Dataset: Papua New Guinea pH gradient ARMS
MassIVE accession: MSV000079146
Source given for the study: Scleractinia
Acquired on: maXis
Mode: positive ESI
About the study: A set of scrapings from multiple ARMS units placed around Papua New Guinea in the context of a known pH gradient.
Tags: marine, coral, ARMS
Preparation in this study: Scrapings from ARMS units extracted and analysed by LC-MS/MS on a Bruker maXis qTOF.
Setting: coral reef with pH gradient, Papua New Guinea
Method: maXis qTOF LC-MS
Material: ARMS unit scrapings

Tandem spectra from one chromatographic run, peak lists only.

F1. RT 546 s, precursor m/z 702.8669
mz_array: [226.9516,566.8874,430.9094,362.9240,158.9606,184.0801,263.1234,440.5158,197.9657,227.9593,185.0833,393.3002,404.9333,233.9572,431.9201,430.8289,492.9005,294.9370,353.9269,406.3763,479.2420,378.9062,438.4930,365.1302,199.9785,200.9523,174.2119,600.8682,439.5264,107.9649,349.2028,566.3757,296.8723,701.3522,428.2180,401.2135]
intensity_array: [100,27,19,12,12,12,12,11,11,10,10,10,10,10,10,9,9,9,9,9,9,9,9,8,8,8,8,8,7,7,7,7,6,6,5,5]

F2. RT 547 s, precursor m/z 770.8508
mz_array: [226.9507,430.9120,184.0764,294.9331,362.9282,413.2616,416.8661,185.0805,768.6176,300.1009,498.9273,158.9622,632.4303,298.0263,363.9371,498.8927,566.8779,227.9529,621.0856,634.8650,700.3588,432.9258,620.3964,421.8953,404.9133,227.0862,363.2313,728.4357,722.3039,264.9182,369.0576,200.9534,229.0518,702.8499,704.8245,364.9249]
intensity_array: [100,61,26,26,20,20,17,16,16,15,14,12,12,12,12,12,12,12,12,11,11,11,11,11,11,10,10,10,9,9,9,9,9,9,9,8]

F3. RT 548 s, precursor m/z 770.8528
mz_array: [226.9505,362.9279,430.9182,184.0719,294.9440,455.2731,373.2940,498.8872,573.8641,459.0517,566.8962,769.3430,158.9654,768.5752,280.8977,582.8668,411.2488,705.5056,360.3162,532.3785,627.8585,433.9943,442.8827,437.2966,237.1059,432.9046,568.9261,439.2339,363.9294,367.7661,449.3645,528.2996,242.9301,523.2935,589.8544,702.8755]
intensity_array: [100,58,34,30,17,15,13,11,11,10,10,10,10,10,9,9,9,9,9,9,8,8,8,8,8,8,8,7,7,7,7,7,6,6,6,6]

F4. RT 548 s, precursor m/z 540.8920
mz_array: [200.9528,174.9454,539.3442,201.9531,135.0073,310.9411,442.2296,538.3035,176.9834,158.9601,266.9820,497.3174,106.9477,317.9267,539.2841,204.1111,243.9392,217.1210,267.1154,270.9771,227.9542,207.1104,336.9294,539.1639,499.3452,383.8767,254.2506]
intensity_array: [100,25,16,15,14,13,13,13,13,12,12,12,11,11,11,10,10,9,9,9,9,9,9,8,7,6,5]

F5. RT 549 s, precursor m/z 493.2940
mz_array: [493.2942,90.9818,158.9653,333.2736,462.2718,382.2870,221.0740,433.2644,434.3006,241.1742,360.3307,420.2771,421.2732,233.1142,389.3270,490.2606,357.1457,129.9899,407.2022,419.2537,221.9152,157.0441,405.3089,288.9155,361.2456,362.0063,362.7716,361.1360,394.2550]
intensity_array: [100,18,18,17,17,16,15,15,14,14,14,14,13,13,13,12,12,12,12,11,10,10,10,9,7,7,7,6,5]

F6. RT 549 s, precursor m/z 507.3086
mz_array: [507.3090,433.2638,504.2439,242.9174,447.2780,369.2021,200.9417,371.1127,475.2670,382.8981,505.4826,352.8635,226.9448,445.2810,360.3271,304.8872,436.6928,505.4204,501.0537,378.2702,489.2829,501.7088,422.2377,462.2590,505.3618,503.7614,418.0850,315.1645,505.6571]
intensity_array: [100,19,15,11,11,10,9,9,9,9,9,8,8,8,7,7,7,7,6,6,6,5,5,5,5,5,4,4,4]

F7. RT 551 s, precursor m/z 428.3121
mz_array: [158.9637,195.9210,183.0633,222.1229,109.0988,228.1398,226.9552,360.3123,311.2939,385.2503,347.2488,344.7501,340.8700,377.2378]
intensity_array: [100,22,21,18,18,17,17,15,15,12,10,7,7,5]

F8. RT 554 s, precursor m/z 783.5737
mz_array: [393.2978,413.2667,414.2762,394.3021,226.9566,184.0720,378.9150,395.3165,394.2291,362.9304,310.9264,336.9332,715.2570,309.1288,245.1132,431.2140,443.9276,445.9636,524.8077,174.9506,446.9279,447.9133,434.3362,527.1446,374.8772,441.8669,692.8571,242.9290,389.2777,416.7369,442.8631,353.9201,393.3473,409.2788,430.9062,701.3642]
intensity_array: [100,43,26,23,14,12,9,8,8,7,5,5,5,5,5,5,5,5,5,5,5,5,4,4,4,4,4,4,4,4,4,4,4,4,4,4]

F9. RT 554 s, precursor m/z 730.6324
mz_array: [393.2984,394.2994,226.9506,243.9586,505.3640,252.8760,351.2258,242.9246,306.9143,443.9318,360.3249,396.3063,390.9168,687.2554,337.2031,336.9218,395.3104,352.9062,574.8436,362.9257,394.8892,411.8880,694.9751,557.8830,665.4636,404.9247,465.5273,693.8423,686.2358,447.8905,459.0020,728.5016,265.9660,374.8965,491.1621,601.2012]
intensity_array: [100,56,31,15,13,12,11,11,10,10,10,10,9,9,9,9,9,8,8,8,8,8,8,7,7,7,7,7,6,6,6,6,6,6,6,6]

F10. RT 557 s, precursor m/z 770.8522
mz_array: [226.9528,362.9251,430.9146,184.0744,498.9023,294.9445,437.2056,360.3091,158.9667,319.9637,322.1317,319.2236,336.9028,472.9196,418.9409,227.9598,413.2552,430.8372,354.9085,363.9321,394.3034,729.2471,378.9333,433.3483,584.8823,403.1812,449.9136,499.3324,566.8758,399.1950,409.1533,265.0445,365.0542,336.9319,431.9053,634.4288]
intensity_array: [100,78,35,33,22,20,14,14,13,13,13,13,13,13,12,12,12,12,11,11,10,10,10,10,10,10,10,10,10,9,9,9,9,9,9,9]

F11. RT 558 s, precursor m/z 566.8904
mz_array: [226.9522,158.9635,228.9582,210.1372,90.9802,194.1256,223.1356,329.2353,227.9520,565.3336,393.2603,410.3291,260.1551,310.3011,443.2639,335.1477,207.0932,501.3217,203.9775,270.9246,205.0733,295.1019,456.3608,565.3857,171.1233,381.1870,197.7695,362.8403,228.0166,197.8059,460.3361,565.3005]
intensity_array: [100,28,15,10,9,8,8,8,7,7,7,7,6,6,6,6,5,5,5,5,5,4,4,4,4,4,4,4,4,3,3,3]

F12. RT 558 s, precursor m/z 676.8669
mz_array: [336.9312,226.9510,404.9190,472.9084,401.9309,200.9574,265.9612,405.9044,540.8859,430.9131,446.8788,642.4133,646.8497,339.1674,388.8525,227.9475,400.9062,511.9205,473.8976,612.8790,158.9655,620.3560,473.8673,270.0016,543.3541,650.8546,440.9499,498.8952,607.2311,540.9009,598.8643,413.2652,618.1819,362.9307,519.8211,405.9387]
intensity_array: [100,74,46,45,26,24,23,22,22,21,19,18,18,17,16,16,16,16,15,15,15,14,14,13,13,13,13,13,12,12,12,11,11,10,9,8]

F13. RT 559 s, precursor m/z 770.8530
mz_array: [226.9524,362.9263,430.9152,294.9399,498.9138,692.9124,359.2214,415.8746,184.0747,565.1395,173.0762,363.9379,582.8954,280.9043,450.8928,413.2934,150.1240,709.4543,431.9113,533.0582,626.8414,200.9503,432.9085,634.4179,229.0817,158.9579,349.1614,430.2337,768.5804,422.8892,227.9565,393.2326,478.9103,572.8442,481.3348,540.8889]
intensity_array: [100,68,28,19,13,13,13,12,12,11,11,11,11,11,10,10,10,10,9,9,9,9,9,9,8,8,8,8,8,7,7,7,7,7,7,7]

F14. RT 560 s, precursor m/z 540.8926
mz_array: [200.9527,227.9535,539.2609,270.9901,135.0044,342.1057,378.9211,158.9648,379.9193,407.2870,482.3658,539.3903,201.2523,201.9577,158.9880,310.9289,149.0020,226.9522,402.2621,203.1994,521.2967,106.9477,431.3035,242.9393,223.0137,205.2557]
intensity_array: [100,12,11,11,10,9,9,8,8,8,8,8,8,8,7,7,6,6,6,6,6,5,5,4,4,3]

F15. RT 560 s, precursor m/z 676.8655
mz_array: [200.9512,336.9287,265.9564,226.9543,393.3022,404.9261,202.9583,337.9186,270.9966,268.9398,514.8870,201.9525,158.9685,164.0770,467.0083,674.4657,90.9813,375.9427,377.2958,379.2505,310.9305,338.2407,378.9289,658.4108,379.9135,323.2395,542.2736,405.9106,446.9082,505.1828,591.3585,388.8564,414.2771,294.9309,540.8889,362.9388]
intensity_array: [100,60,28,27,24,20,17,17,17,17,14,13,13,13,13,13,13,13,13,13,13,13,13,12,12,12,11,10,10,10,10,10,10,10,10,9]

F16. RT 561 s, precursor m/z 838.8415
mz_array: [226.9528,430.9139,362.9271,540.8981,566.8908,430.9573,431.9293,294.9348,726.3361,363.9275,394.2988,499.9019,518.3474,498.8983,424.2976,158.9692,432.9243,501.9366,568.8832,701.3776,385.8560,393.3076,427.2790,643.3971,541.8983,495.1690,434.9275,624.8549,685.4205,837.1591,229.0214,500.9206,349.3027,366.3514,582.8522,694.8888]
intensity_array: [100,99,93,23,20,19,18,17,17,16,15,15,15,15,14,14,13,13,13,12,12,11,11,11,10,10,9,9,9,9,9,9,9,9,9,9]

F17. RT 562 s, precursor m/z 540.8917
mz_array: [200.9525,265.9654,158.9656,197.9824,310.9305,263.0459,367.1789,427.1849,398.8649,226.9572,201.9561,475.3288,243.9363,226.9842,339.1566,362.9316,396.4322,336.9283,263.1169,320.8506,201.2412,201.1029,299.1466,539.3446,201.8543,201.1368,313.8522,202.7715]
intensity_array: [100,30,19,19,18,16,16,16,15,14,14,14,13,13,12,12,12,12,11,11,10,9,9,8,8,7,6,5]

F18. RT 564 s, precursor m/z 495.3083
mz_array: [495.3073,158.9635,226.9477,436.2479,294.9271,471.1629,407.1460,387.2917,426.3452,423.2566,140.9629,255.0791,357.1494,243.9451,219.1342,453.3297,477.2882,295.2690,200.9445,440.2892,333.2772,305.1757,447.3832,256.0591,493.2174,460.3696,437.3127,493.2970,235.1301,273.1826,355.1439,486.4081,92.0188,311.7889,487.7037]
intensity_array: [100,48,22,9,8,7,7,7,7,7,6,6,6,6,6,6,6,5,5,5,5,5,4,4,4,4,3,3,3,3,3,3,3,3,3]

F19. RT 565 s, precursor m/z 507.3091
mz_array: [507.3085,98.9842,238.9048,349.2689,489.3533,174.1275,194.0505,447.2654,251.1278,505.2454,216.1132,435.2750,260.8807,371.1702,375.2532,381.3419,393.2901,413.3496,505.3254,186.8822,242.9235,441.3255,504.3735,104.1059,417.2918,371.7916,216.1336,284.1420,379.2191,395.0338,175.9574,239.0340,449.6677]
intensity_array: [100,17,13,13,13,13,13,13,12,12,12,12,11,10,10,10,10,10,10,9,9,9,9,9,8,8,7,7,6,5,5,5,5]

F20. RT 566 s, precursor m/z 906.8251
mz_array: [430.9115,226.9506,498.9000,362.9272,431.9109,158.9620,634.8799,363.9284,699.4540,184.0715,499.8869,566.9011,718.8719,770.8713,456.9511,498.8418,509.3097,294.9431,466.2079,538.2945,567.9666,744.8375,557.8715,568.8776,498.7751,490.9480,702.8610,521.3276,903.7535,227.9531,380.1729,540.8648,495.2656,837.5667,495.8061,500.8841]
intensity_array: [100,69,36,35,23,22,21,17,15,13,12,12,12,12,12,11,11,11,11,11,11,11,11,11,10,10,10,10,10,9,9,9,8,8,8,8]

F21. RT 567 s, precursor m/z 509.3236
mz_array: [509.3251,507.3042,261.1893,507.1706,482.3563,492.5456,339.2474,284.2727,158.9661,336.3177,174.9503,172.0537,390.8087,375.2608,413.2523,226.9520,140.9557,179.0703,200.9548,321.1671,372.1676,238.9020,310.9389,506.3418,379.7850,254.8852,507.2086,507.4082,226.9746,407.1779,426.4560,507.0227,201.1645]
intensity_array: [100,10,9,7,7,6,6,6,6,6,6,5,5,5,5,5,5,5,5,5,5,5,4,4,4,4,4,4,4,4,3,3,2]

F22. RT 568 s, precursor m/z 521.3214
mz_array: [521.3193,200.9516,226.9489,448.2127,149.1305,452.2539,519.3439,448.2885,335.1835,158.9677,519.2441,457.3554,451.3318,478.3609,479.3190,385.1560,235.1361,447.2904,408.3313,434.2714,514.6243,386.2621]
intensity_array: [100,28,23,22,17,16,16,15,15,14,14,14,13,12,12,12,10,10,9,8,7,5]

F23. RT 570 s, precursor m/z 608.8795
mz_array: [200.9516,336.9226,404.9138,226.9499,201.9586,362.9185,406.9093,220.0898,164.9244,499.9390,129.9831,378.9054,515.9036,541.3607,481.2123,149.0529,338.9315,402.8927,310.9497,404.9806,364.9242,441.9405,243.9483,265.9604,304.3073,413.2769,451.8777,514.9227,158.9679,405.8301,130.9880,270.9866,530.4925,268.9398,263.1681,340.3336]
intensity_array: [100,86,84,54,28,28,24,23,23,22,20,20,20,20,19,18,17,16,16,16,16,16,15,15,15,15,15,15,15,14,14,14,14,13,13,13]

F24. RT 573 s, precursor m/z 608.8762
mz_array: [200.9525,226.9539,336.9258,270.9943,339.0088,268.9522,362.9349,197.9789,362.2898,310.9341,549.2461,221.1180,409.1960,301.2178,90.9735,228.9576,266.9650,407.8163,273.0869,336.0035,366.1639,378.9128,446.8852,510.8293,537.1772,306.9125,430.9222,227.9529,351.3207,242.9232,265.9616,252.8842,335.8612,385.0814,465.2068,337.9324]
intensity_array: [100,41,17,12,11,11,10,9,9,8,8,8,8,8,7,7,7,7,7,7,6,6,6,6,6,6,6,6,6,6,6,6,6,5,5,5]

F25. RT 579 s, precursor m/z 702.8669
mz_array: [226.9509,430.9120,362.9277,294.9394,158.9648,363.9254,336.9281,436.8806,229.9833,466.5269,700.6561,584.3573,640.5434,416.0209,445.2733,227.9614,363.9557,481.3263,342.9199,551.9001,200.9448,544.8490,227.1250,170.0784,159.9708,273.1042,281.9561,467.5247,488.8919,226.1723,616.0710,189.0599,378.9213,228.9583,247.9153,591.4749]
intensity_array: [100,20,19,19,7,6,5,5,5,5,5,5,5,5,5,4,4,4,4,4,4,4,4,3,3,3,3,3,3,3,3,3,3,3,3,3]

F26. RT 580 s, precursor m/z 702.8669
mz_array: [226.9519,362.9239,158.9630,227.9572,294.9355,364.9365,430.9129,433.0406,472.8797,228.9625,467.5239,482.8640,285.1058,459.3414,289.1592,519.8026,229.9559,385.8832,243.9328,617.3455,265.9649,509.3112,466.5390,310.9252,553.3967,321.2387,422.2339,223.2038,336.9278,420.8732,669.5127,277.1741,347.1819,498.9224,230.0374,540.8885]
intensity_array: [100,29,28,15,10,10,9,6,6,5,5,5,5,5,4,4,4,4,4,4,4,4,4,4,3,3,3,3,3,3,3,3,3,3,3,3]

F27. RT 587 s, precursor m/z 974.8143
mz_array: [430.9153,226.9510,566.8832,362.9264,702.8505,634.8701,498.8993,631.3530,158.9622,703.8552,466.5390,804.6127,974.8165,794.9379,462.8623,379.1725,431.9210,567.8885,828.8409,839.8320,420.8892,499.1710,608.8862,702.3679,768.1664,363.9361,910.9352,244.9189,676.8702,336.9247,451.3107,566.8005,570.8588,622.8757,227.9562,502.8281]
intensity_array: [100,62,50,45,34,32,29,21,18,16,13,13,13,12,12,12,12,12,12,12,11,11,11,11,11,11,11,11,10,10,10,10,10,10,9,9]

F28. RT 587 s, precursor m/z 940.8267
mz_array: [226.9511,430.9243,362.9270,635.8716,814.8913,771.8699,874.5634,366.2481,566.8795,362.7867,482.9423,634.9185,650.9398,731.8216,854.9698,281.1207,805.5896,151.1325,158.9728,294.9339,227.9532,906.8313,144.9964,200.9613,250.1164,354.1019,363.9361,735.8387,840.8242,634.8633,395.8846,804.6014,466.5218,530.8726,702.8796,669.8778]
intensity_array: [100,49,37,26,23,22,21,20,19,19,18,18,18,18,18,18,17,17,17,17,17,17,16,16,16,16,16,15,15,15,14,14,13,13,13,13]

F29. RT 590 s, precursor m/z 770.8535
mz_array: [226.9532,362.9246,430.9179,227.9563,498.9035,404.9173,158.9707,184.0842,184.0654,229.9714,431.9158,750.7063,437.1805,294.9414,381.3040,337.2463,768.5988,292.2272,634.8818,296.9502,280.9013,298.9161,447.1150,724.5253,216.9190,495.8564,364.9176,571.9069,354.9197,420.8781,500.9168,506.9390,472.8979,265.9590,363.9269,484.9049]
intensity_array: [100,36,27,15,10,9,8,6,6,5,5,5,5,5,5,5,5,5,5,5,5,4,4,4,4,4,4,4,4,4,4,4,4,4,4,4]

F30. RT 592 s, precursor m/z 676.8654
mz_array: [336.9251,404.9150,200.9540,226.9544,472.9039,447.9185,270.9805,430.9213,294.9480,401.9407,268.9627,592.8354,271.9410,446.9040,158.9629,316.1124,467.5116,227.9655,407.2790,404.8207,472.9665,540.8911,579.9298,235.1426,274.2135,406.9617,637.4140,585.4881,466.5396,415.3107,362.9316,469.9287,514.9014,518.9094,265.9585,371.2243]
intensity_array: [100,53,50,39,35,19,19,18,15,14,13,13,12,12,12,12,12,12,12,11,11,10,10,10,10,10,10,10,9,9,9,9,9,9,9,9]

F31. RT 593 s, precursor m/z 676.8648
mz_array: [336.9285,200.9527,226.9515,404.9151,158.9610,472.9090,469.9203,401.9439,405.8501,430.9161,249.1575,197.9668,295.9363,266.9698,165.8150,405.9151,453.2748,270.9794,310.9111,498.9178,642.4076,447.9205,675.3544,608.8868,406.9534,515.8805,217.1120,228.9520,514.8956,650.8591,305.1097,368.9575,373.9630,570.1556,268.9459,474.9375]
intensity_array: [100,90,86,81,35,34,27,25,23,23,22,21,21,21,20,20,20,18,18,17,16,16,16,16,15,15,15,15,15,15,15,15,15,15,14,14]

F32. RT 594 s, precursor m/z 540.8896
mz_array: [200.9524,226.9481,539.3536,129.9902,158.9659,128.9507,135.0034,197.9736,173.0841,268.9384,244.9755,368.8969,362.9277,269.8514,237.1122,306.8612,404.9050,201.9928,310.9326,350.8744,301.1324,538.4620,243.9455,539.2566,254.2888,201.9532,328.9719,336.9341,473.2006,249.1013,345.0904,441.9536,525.3672]
intensity_array: [100,21,14,14,14,13,12,12,11,11,11,11,11,10,10,10,10,9,9,9,9,8,8,8,8,7,7,6,6,5,4,4,4]

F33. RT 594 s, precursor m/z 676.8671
mz_array: [336.9276,404.9166,226.9498,540.8878,472.8992,200.9524,351.1988,430.9056,265.9683,430.9484,437.8796,310.9256,264.9244,217.9489,298.9228,462.8676,467.5334,602.3224,273.1733,337.0962,173.0710,362.9306,363.9369,518.3613,650.8447,341.0246,458.3997,405.9309,675.3243,406.9460,338.0835,403.2768,471.9589,378.9026,159.9683,673.4431]
intensity_array: [100,75,70,59,56,29,26,26,23,22,21,20,18,18,17,17,17,17,17,17,16,16,16,16,16,16,16,16,16,15,15,15,15,15,14,14]

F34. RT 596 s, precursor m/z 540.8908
mz_array: [200.9518,226.9526,158.9633,336.9316,135.0106,300.9116,230.9291,394.3032,283.2845,339.1786,196.0717,129.9834,202.9642,277.1845,268.9401,539.3076,251.1315,225.9151,269.8678,242.9366,294.9420,210.1172,487.2259,252.8691,310.9243,351.1355,334.9549,337.1585,538.3606,339.0797,422.2877,459.3336,201.9590,379.9062,201.2243,243.9394]
intensity_array: [100,26,25,18,13,11,10,10,10,10,9,9,9,9,9,9,9,8,8,8,8,8,8,7,7,7,6,6,6,6,6,6,6,5,5,5]

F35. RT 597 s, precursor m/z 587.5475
mz_array: [587.5460,226.9570,200.9516,336.9272,200.0965,265.9622,518.2976,201.1535,554.8588,294.9480,515.8990,176.0712,413.2894,249.1546,141.9644,221.1187,246.9480,247.9623,314.9777,156.9295,243.9641,244.9785,292.1486,519.3810,417.3980,308.3130,585.4676,138.0320,490.3670,585.5460,366.9117,264.9380,337.9443,449.3602,472.3479,435.8827]
intensity_array: [100,46,44,32,15,13,12,12,12,11,11,11,11,11,10,10,10,10,10,10,10,10,10,10,9,9,9,8,8,8,8,8,8,8,8,8]

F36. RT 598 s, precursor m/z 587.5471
mz_array: [587.5474,226.9487,294.9338,200.9535,244.9394,500.8055,362.9311,540.9128,554.3768,404.9117,386.1694,363.9189,247.0672,585.4805,183.0636,385.9036,446.9131,569.3684,279.1164,317.8917,336.9218,270.9807,472.8989,502.8697,571.3076,129.9857,268.9566,367.8086,340.3196,527.4543,295.0988,469.9208,340.2206,364.9212,381.3002,561.8476]
intensity_array: [100,33,28,19,15,15,14,13,13,13,11,11,11,11,11,11,11,10,10,10,10,9,9,9,9,9,9,9,8,8,8,8,8,8,8,8]

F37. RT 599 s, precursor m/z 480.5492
mz_array: [480.5516,353.2047,279.2161,184.8927,226.9484,250.3028,95.9880,104.1102,270.3357,175.9500,259.1357,371.1175,477.8620,355.8878,262.8621,357.1541]
intensity_array: [100,15,13,12,12,12,11,11,11,10,10,8,6,5,5,4]

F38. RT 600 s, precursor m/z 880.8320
mz_array: [472.9055,430.9111,226.9524,336.9269,270.9789,404.9213,158.9684,217.0979,540.8890,605.8966,541.8989,613.1559,242.9211,845.3284,446.8964,583.8867,608.8777,364.9213,498.9016,641.8444,338.9773,469.9233,469.9488,500.8947,200.9540,265.9526,606.8398,719.8726,401.9435,610.8714,370.1942,634.8835,243.2128,369.2031,566.8908,226.7416]
intensity_array: [100,54,46,39,36,26,25,22,22,21,20,19,19,19,18,18,17,17,16,16,16,16,16,16,15,15,15,15,15,15,15,15,14,14,14,14]

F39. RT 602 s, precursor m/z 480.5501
mz_array: [480.5536,158.9656,121.0636,256.2921,247.1264,293.1667,431.7296,251.1693,279.1494,478.5361,260.9069,226.9452,271.3213,242.2885,270.3160,276.1185,333.1288,299.1018,410.2729,419.1933,251.2418,478.2488,151.0692]
intensity_array: [100,24,17,14,13,12,12,11,11,11,11,11,10,10,8,8,8,7,7,7,6,6,6]

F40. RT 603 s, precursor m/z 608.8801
mz_array: [336.9265,200.9541,226.9517,404.9207,265.9665,268.9417,117.0958,540.8997,236.1354,270.9842,320.8684,172.1114,338.9254,263.1424,606.3730,158.9639,472.9665,200.7698,472.8927,337.9288,462.8843,606.4177,197.9710,430.9116,338.9767,375.9363,407.9539,546.2526,553.3549,322.2134,607.3780,221.0801,362.9290,433.0701,540.4029,147.9713]
intensity_array: [100,61,53,25,22,16,15,15,15,14,13,12,12,11,11,11,11,10,10,10,10,10,9,9,9,9,9,9,9,9,9,8,8,8,8,8]
